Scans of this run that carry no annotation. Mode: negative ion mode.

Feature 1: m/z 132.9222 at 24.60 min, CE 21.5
<peaks>
100.9322 | 7%
115.9193 | 100%
116.9195 | 4%
132.9223 | 18%
</peaks>

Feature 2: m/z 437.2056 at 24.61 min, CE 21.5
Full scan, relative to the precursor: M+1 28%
<peaks>
68.9942 | 12%
70.9189 | 12%
112.9842 | 100%
148.0102 | 2%
223.0545 | 2%
</peaks>

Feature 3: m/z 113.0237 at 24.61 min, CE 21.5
<peaks>
59.0487 | 2%
68.9942 | 100%
</peaks>

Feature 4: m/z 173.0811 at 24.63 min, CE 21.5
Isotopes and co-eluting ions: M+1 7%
<peaks>
59.0123 | 6%
89.0580 | 2%
99.9243 | 4%
111.0801 | 55%
115.9194 | 4%
116.9272 | 5%
129.0544 | 2%
129.0910 | 5%
129.8781 | 11%
139.0108 | 2%
173.0810 | 100%
</peaks>

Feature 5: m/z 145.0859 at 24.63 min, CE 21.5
<peaks>
83.0487 | 8%
99.0799 | 4%
99.9246 | 5%
100.9321 | 39%
101.0593 | 9%
101.9323 | 5%
115.9193 | 100%
116.9193 | 11%
116.9272 | 4%
145.0856 | 5%
</peaks>

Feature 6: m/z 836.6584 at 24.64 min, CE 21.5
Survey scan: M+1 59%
<peaks>
68.9942 | 10%
112.9842 | 100%
138.1668 | 2%
144.0281 | 2%
361.9209 | 2%
536.5947 | 2%
574.5483 | 2%
765.5721 | 2%
</peaks>

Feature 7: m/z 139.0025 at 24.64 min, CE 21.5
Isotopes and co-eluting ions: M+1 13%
<peaks>
93.9768 | 18%
95.0489 | 17%
96.9583 | 23%
111.0073 | 71%
113.9422 | 17%
139.0029 | 100%
</peaks>

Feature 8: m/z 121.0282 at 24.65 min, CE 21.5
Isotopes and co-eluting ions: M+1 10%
<peaks>
52.4133 | 2%
52.5290 | 2%
70.6143 | 15%
72.5370 | 2%
94.0283 | 6%
99.7505 | 2%
121.0282 | 100%
</peaks>

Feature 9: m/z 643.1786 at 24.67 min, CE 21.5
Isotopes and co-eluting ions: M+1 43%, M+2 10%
<peaks>
54.8994 | 4%
58.8893 | 4%
86.0719 | 4%
100.9322 | 22%
115.9192 | 48%
158.9744 | 100%
195.7798 | 4%
272.8603 | 4%
327.2202 | 5%
362.1688 | 5%
630.7224 | 4%
</peaks>

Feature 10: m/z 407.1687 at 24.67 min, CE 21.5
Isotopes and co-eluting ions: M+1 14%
<peaks>
65.9242 | 5%
71.0259 | 32%
99.9283 | 6%
112.9843 | 100%
156.0255 | 6%
333.3759 | 6%
</peaks>

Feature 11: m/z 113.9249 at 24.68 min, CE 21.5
<peaks>
57.0331 | 3%
59.0486 | 4%
68.9942 | 100%
69.9976 | 92%
77.9036 | 2%
97.9299 | 6%
113.9249 | 57%
</peaks>

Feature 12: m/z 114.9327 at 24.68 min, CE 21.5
<peaks>
68.9943 | 64%
71.0123 | 4%
71.0485 | 3%
97.9298 | 12%
99.9244 | 61%
114.9328 | 100%
</peaks>

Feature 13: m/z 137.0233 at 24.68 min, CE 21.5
<peaks>
93.0331 | 100%
108.0209 | 9%
137.0234 | 95%
</peaks>

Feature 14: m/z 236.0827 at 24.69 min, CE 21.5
<peaks>
82.0151 | 7%
87.9237 | 8%
91.9300 | 36%
103.9187 | 19%
145.9300 | 15%
146.9376 | 9%
160.8857 | 10%
174.0086 | 28%
176.0243 | 92%
178.0401 | 100%
190.9280 | 9%
203.9406 | 18%
204.9399 | 16%
236.0836 | 22%
</peaks>

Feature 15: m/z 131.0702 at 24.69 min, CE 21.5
<peaks>
52.9874 | 11%
85.0643 | 27%
87.0438 | 100%
99.9243 | 27%
113.9249 | 53%
131.0702 | 71%
</peaks>

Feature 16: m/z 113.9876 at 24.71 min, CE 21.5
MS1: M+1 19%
<peaks>
59.0487 | 3%
66.9559 | 2%
68.9942 | 100%
69.9976 | 89%
70.0283 | 4%
71.0769 | 13%
97.9300 | 6%
113.9878 | 17%
</peaks>

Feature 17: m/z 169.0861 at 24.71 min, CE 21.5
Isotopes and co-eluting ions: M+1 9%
<peaks>
63.0793 | 4%
63.0876 | 4%
70.0213 | 3%
71.0487 | 5%
78.8824 | 4%
97.0644 | 6%
123.0804 | 5%
125.0595 | 10%
125.0959 | 100%
126.0987 | 4%
127.1537 | 4%
141.0908 | 4%
169.0861 | 39%
</peaks>

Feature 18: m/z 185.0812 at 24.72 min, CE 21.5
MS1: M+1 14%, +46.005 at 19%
<peaks>
53.0032 | 6%
97.0645 | 9%
123.0799 | 10%
125.0956 | 30%
127.8886 | 9%
138.8892 | 9%
140.8985 | 20%
141.0538 | 10%
141.0911 | 100%
156.8936 | 31%
167.0704 | 10%
185.0814 | 76%
</peaks>

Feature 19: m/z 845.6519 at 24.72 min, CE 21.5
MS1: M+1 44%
<peaks>
60.1675 | 19%
61.8432 | 21%
71.1885 | 100%
71.1922 | 36%
90.7526 | 20%
95.5823 | 22%
177.0215 | 21%
213.6362 | 20%
353.6798 | 24%
585.2900 | 26%
</peaks>

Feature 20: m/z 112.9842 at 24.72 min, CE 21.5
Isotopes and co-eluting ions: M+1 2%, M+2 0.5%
<peaks>
59.0488 | 1%
68.9942 | 100%
70.9269 | 1%
112.9843 | 9%
</peaks>

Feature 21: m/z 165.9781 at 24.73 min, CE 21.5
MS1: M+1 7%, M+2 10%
<peaks>
70.4214 | 2%
70.4254 | 5%
165.9781 | 100%
</peaks>

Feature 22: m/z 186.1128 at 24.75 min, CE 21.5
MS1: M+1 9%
<peaks>
125.0958 | 57%
142.8974 | 2%
158.8930 | 3%
169.0862 | 3%
186.1126 | 100%
</peaks>

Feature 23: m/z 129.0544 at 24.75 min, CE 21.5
<peaks>
85.0278 | 100%
101.0228 | 32%
105.9282 | 28%
129.0543 | 35%
</peaks>

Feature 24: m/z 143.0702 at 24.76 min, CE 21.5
<peaks>
71.1879 | 100%
143.0698 | 25%
</peaks>

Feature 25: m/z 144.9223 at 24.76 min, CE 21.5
<peaks>
70.9201 | 27%
83.0486 | 48%
99.0800 | 27%
100.9321 | 31%
101.0593 | 61%
115.9194 | 100%
116.0887 | 6%
</peaks>

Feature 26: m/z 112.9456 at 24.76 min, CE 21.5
<peaks>
59.0487 | 2%
68.9942 | 100%
</peaks>

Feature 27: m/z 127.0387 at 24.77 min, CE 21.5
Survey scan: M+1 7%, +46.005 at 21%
<peaks>
51.4558 | 20%
70.4951 | 100%
70.4993 | 41%
83.0485 | 55%
127.0384 | 36%
</peaks>

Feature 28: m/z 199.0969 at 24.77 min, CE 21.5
<peaks>
96.9245 | 13%
110.9418 | 33%
155.0705 | 17%
155.1066 | 63%
155.8922 | 14%
156.8940 | 52%
199.0964 | 100%
</peaks>

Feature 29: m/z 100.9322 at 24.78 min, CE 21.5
<peaks>
96.0571 | 3%
100.9321 | 100%
</peaks>

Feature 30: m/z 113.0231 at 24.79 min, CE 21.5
<peaks>
59.0487 | 2%
68.9942 | 100%
</peaks>

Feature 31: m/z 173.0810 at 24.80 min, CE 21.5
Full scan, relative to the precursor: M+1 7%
<peaks>
59.0123 | 5%
68.9705 | 2%
78.0176 | 2%
99.9241 | 4%
111.0802 | 48%
112.0836 | 2%
115.9195 | 3%
116.9270 | 2%
127.1117 | 3%
129.0548 | 4%
129.0907 | 4%
129.8781 | 5%
161.0220 | 2%
173.0810 | 100%
</peaks>

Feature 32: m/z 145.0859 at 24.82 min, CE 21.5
<peaks>
68.9883 | 53%
83.0486 | 21%
99.0803 | 9%
99.9243 | 3%
100.9322 | 35%
101.0594 | 20%
101.9322 | 4%
115.9193 | 100%
116.9195 | 8%
116.9270 | 2%
127.0384 | 2%
145.0859 | 12%
</peaks>

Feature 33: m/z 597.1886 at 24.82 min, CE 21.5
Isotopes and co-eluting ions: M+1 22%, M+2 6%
<peaks>
63.9119 | 4%
100.9323 | 14%
112.9842 | 11%
115.9193 | 39%
158.9744 | 100%
175.0638 | 4%
295.8174 | 5%
315.0418 | 4%
388.6799 | 4%
419.0356 | 4%
518.7874 | 6%
</peaks>

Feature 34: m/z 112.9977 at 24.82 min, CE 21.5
<peaks>
59.0488 | 2%
68.9942 | 100%
</peaks>

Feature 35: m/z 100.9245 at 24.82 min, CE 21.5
<peaks>
83.9295 | 4%
100.9246 | 100%
</peaks>

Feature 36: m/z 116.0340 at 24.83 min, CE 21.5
<peaks>
73.0279 | 7%
98.0233 | 4%
99.9243 | 100%
100.9244 | 5%
</peaks>

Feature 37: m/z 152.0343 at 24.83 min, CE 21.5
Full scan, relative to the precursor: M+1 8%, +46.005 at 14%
<peaks>
70.9749 | 27%
91.9298 | 17%
102.9569 | 6%
106.0011 | 4%
108.0441 | 10%
152.0340 | 100%
</peaks>

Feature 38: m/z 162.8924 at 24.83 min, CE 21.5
<peaks>
60.0112 | 2%
97.9585 | 3%
118.9912 | 11%
119.0490 | 11%
162.8925 | 100%
</peaks>

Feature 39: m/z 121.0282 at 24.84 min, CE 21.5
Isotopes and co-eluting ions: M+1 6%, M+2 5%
<peaks>
59.9950 | 2%
71.0382 | 10%
94.0284 | 6%
121.0282 | 100%
</peaks>

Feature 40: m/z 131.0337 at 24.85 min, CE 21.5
<peaks>
69.0424 | 100%
69.0466 | 37%
85.0646 | 19%
87.0437 | 42%
99.9243 | 17%
105.1268 | 6%
113.9249 | 43%
131.0338 | 21%
</peaks>

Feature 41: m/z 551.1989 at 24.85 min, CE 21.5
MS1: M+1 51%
<peaks>
68.9942 | 10%
83.8707 | 1%
112.9842 | 100%
171.1726 | 1%
261.1739 | 1%
266.8399 | 1%
479.5659 | 1%
</peaks>

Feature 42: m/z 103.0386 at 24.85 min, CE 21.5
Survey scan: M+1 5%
<peaks>
57.0331 | 100%
59.0122 | 8%
59.0487 | 22%
100.9249 | 14%
103.0387 | 34%
</peaks>

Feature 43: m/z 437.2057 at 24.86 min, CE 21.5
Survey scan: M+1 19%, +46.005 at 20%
<peaks>
52.0699 | 3%
68.9941 | 9%
72.8871 | 2%
86.9536 | 2%
86.9589 | 2%
112.9842 | 100%
278.0863 | 3%
283.1988 | 3%
410.9122 | 2%
</peaks>

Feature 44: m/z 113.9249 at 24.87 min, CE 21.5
<peaks>
50.8995 | 1%
57.0330 | 3%
57.0437 | 1%
59.0487 | 3%
68.9942 | 100%
69.9976 | 92%
75.8862 | 1%
97.9299 | 8%
113.9249 | 65%
</peaks>

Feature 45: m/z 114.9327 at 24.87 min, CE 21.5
<peaks>
68.9943 | 53%
69.9979 | 2%
87.0381 | 2%
97.9301 | 13%
99.9243 | 56%
114.9327 | 100%
</peaks>

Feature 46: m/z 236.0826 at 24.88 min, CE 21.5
<peaks>
53.0032 | 8%
71.0097 | 33%
91.9298 | 20%
103.9188 | 29%
128.8750 | 7%
144.1799 | 8%
145.9294 | 8%
174.0087 | 30%
176.0242 | 100%
178.0401 | 93%
203.9408 | 18%
204.9400 | 27%
236.0836 | 15%
</peaks>

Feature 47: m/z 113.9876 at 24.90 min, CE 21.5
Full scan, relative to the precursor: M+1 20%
<peaks>
57.0331 | 2%
59.0487 | 4%
68.9942 | 100%
69.9976 | 77%
71.0757 | 7%
97.9298 | 7%
113.9875 | 19%
</peaks>

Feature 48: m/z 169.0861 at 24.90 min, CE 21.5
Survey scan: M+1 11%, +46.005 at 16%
<peaks>
52.9093 | 4%
60.0589 | 3%
66.0713 | 3%
71.0485 | 7%
97.0642 | 7%
106.9172 | 3%
125.0593 | 11%
125.0958 | 100%
169.0861 | 49%
</peaks>

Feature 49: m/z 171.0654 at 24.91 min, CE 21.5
<peaks>
68.9691 | 20%
68.9733 | 100%
109.0644 | 5%
127.0751 | 66%
127.1113 | 10%
171.0647 | 26%
</peaks>

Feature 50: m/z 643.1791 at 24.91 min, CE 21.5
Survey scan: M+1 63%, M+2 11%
<peaks>
74.8750 | 3%
88.9928 | 4%
100.9323 | 21%
112.9842 | 5%
115.9194 | 54%
158.9744 | 100%
</peaks>

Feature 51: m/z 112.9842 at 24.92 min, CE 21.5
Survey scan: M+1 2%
<peaks>
59.0488 | 2%
68.9942 | 100%
71.0412 | 1%
112.9842 | 10%
</peaks>

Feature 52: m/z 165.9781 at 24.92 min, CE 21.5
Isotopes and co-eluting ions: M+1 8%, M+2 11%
<peaks>
57.9742 | 1%
72.8966 | 1%
122.0600 | 1%
128.0163 | 1%
134.0054 | 1%
146.0543 | 1%
165.9780 | 100%
</peaks>

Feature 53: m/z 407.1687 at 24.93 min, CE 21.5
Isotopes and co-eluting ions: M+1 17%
<peaks>
59.9182 | 4%
68.9943 | 7%
79.9681 | 5%
112.9842 | 100%
321.3286 | 5%
</peaks>

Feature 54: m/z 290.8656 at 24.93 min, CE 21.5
<peaks>
78.0692 | 3%
91.1240 | 3%
112.9842 | 5%
164.8879 | 13%
258.8758 | 100%
290.8639 | 4%
</peaks>

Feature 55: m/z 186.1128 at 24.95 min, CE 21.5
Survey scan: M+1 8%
<peaks>
70.9177 | 4%
70.9219 | 7%
70.9251 | 2%
98.8847 | 2%
125.0958 | 65%
127.8879 | 4%
139.8878 | 4%
141.9038 | 4%
142.0946 | 3%
142.8969 | 13%
158.8922 | 22%
186.1127 | 100%
</peaks>

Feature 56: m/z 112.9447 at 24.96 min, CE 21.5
<peaks>
59.0487 | 2%
68.9942 | 100%
</peaks>

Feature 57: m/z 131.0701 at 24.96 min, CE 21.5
<peaks>
59.0123 | 10%
85.0642 | 33%
87.0437 | 100%
99.9241 | 38%
100.0335 | 13%
113.0229 | 26%
113.9248 | 76%
119.0260 | 10%
131.0700 | 65%
</peaks>

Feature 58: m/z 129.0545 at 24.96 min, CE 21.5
<peaks>
66.0579 | 24%
85.0281 | 100%
99.9241 | 51%
101.0231 | 60%
111.9040 | 25%
129.0542 | 52%
</peaks>

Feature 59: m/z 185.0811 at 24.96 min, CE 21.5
<peaks>
69.9204 | 27%
69.9246 | 23%
113.0594 | 7%
123.0800 | 10%
125.0959 | 20%
127.8882 | 8%
138.8898 | 12%
139.8885 | 12%
140.8986 | 64%
141.0909 | 75%
141.9032 | 10%
156.8937 | 100%
167.0701 | 10%
185.0811 | 55%
</peaks>

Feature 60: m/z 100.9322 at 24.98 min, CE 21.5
<peaks>
94.8559 | 1%
100.9321 | 100%
</peaks>

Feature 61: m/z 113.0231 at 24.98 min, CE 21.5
<peaks>
59.0488 | 2%
68.9942 | 100%
</peaks>

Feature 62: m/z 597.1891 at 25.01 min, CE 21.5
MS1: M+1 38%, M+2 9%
<peaks>
69.9775 | 13%
69.9819 | 10%
100.9321 | 19%
112.9843 | 15%
115.9193 | 44%
158.9744 | 100%
438.4084 | 2%
546.1627 | 3%
</peaks>

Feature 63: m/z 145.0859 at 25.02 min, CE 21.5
<peaks>
70.0584 | 9%
83.0487 | 9%
99.0802 | 4%
99.9241 | 5%
100.9322 | 37%
101.0593 | 9%
101.9323 | 5%
115.9193 | 100%
116.9195 | 12%
116.9273 | 3%
132.9220 | 1%
145.0858 | 6%
</peaks>

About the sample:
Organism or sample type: Solanum lycopersicum
Mass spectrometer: Thermo Q Exactive Plus Orbitrap
Treatment: hypoxia (48 h waterlogging)
Material: roots
Strain: Moneymaker
Extract: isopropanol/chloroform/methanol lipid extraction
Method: C30 reversed phase, negative mode
Sample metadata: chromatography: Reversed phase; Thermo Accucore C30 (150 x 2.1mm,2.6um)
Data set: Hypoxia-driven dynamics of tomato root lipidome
